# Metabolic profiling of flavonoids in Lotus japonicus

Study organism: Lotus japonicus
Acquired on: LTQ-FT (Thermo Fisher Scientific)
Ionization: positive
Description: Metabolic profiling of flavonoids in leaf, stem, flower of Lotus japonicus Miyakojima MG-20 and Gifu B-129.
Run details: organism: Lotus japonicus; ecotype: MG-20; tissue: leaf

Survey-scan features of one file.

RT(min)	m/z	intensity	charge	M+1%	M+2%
0.07	609.266	2.6e5	-	-	-
0.10	1123.642	3.3e5	-	-	-
0.22	609.267	2.3e5	-	-	-
0.24	609.258	2.2e5	-	-	-
0.29	271.189	3.0e5	-	-	-
0.33	207.159	1.2e5	-	-	-
0.46	1123.638	5.3e5	-	-	-
0.52	810.398	9.7e4	-	-	-
0.54	609.271	2.1e5	-	-	-
0.58	1125.648	1.4e5	-	-	-
0.69	235.179	2.2e5	-	-	-
0.77	1123.639	4.7e5	-	-	-
0.87	1123.636	3.9e5	-	-	-
0.87	609.269	2.2e5	-	-	-
0.90	1123.602	4.3e5	-	-	-
0.90	235.181	2.1e5	-	-	-
0.96	271.189	2.4e5	-	-	-
0.99	1123.636	4.1e5	-	-	-
1.01	609.270	1.8e5	-	-	-
1.04	1125.649	1.3e5	-	-	-
1.07	609.272	1.7e5	-	-	-
1.13	610.273	9.9e4	-	-	-
1.27	1123.635	5.6e5	-	-	-
1.32	609.268	2.1e5	-	-	-
1.46	271.188	1.9e5	-	-	-
1.49	207.157	1.1e5	-	-	-
1.73	609.263	1.2e5	-	-	-
1.74	207.160	9.9e4	-	-	-
1.93	271.187	2.5e5	-	-	-
1.98	207.159	1.1e5	-	-	-
2.04	271.188	1.8e5	-	-	-
2.07	609.304	1.9e5	-	-	-
2.12	609.268	1.2e5	-	-	-
2.13	1124.635	1.9e5	-	-	-
2.13	224.187	1.6e5	-	-	-
2.18	609.265	1.6e5	-	-	-
2.62	609.266	1.6e5	-	-	-
2.68	1123.639	2.3e5	-	-	-
2.81	1124.639	1.2e5	-	-	-
2.84	271.188	1.5e5	-	-	-
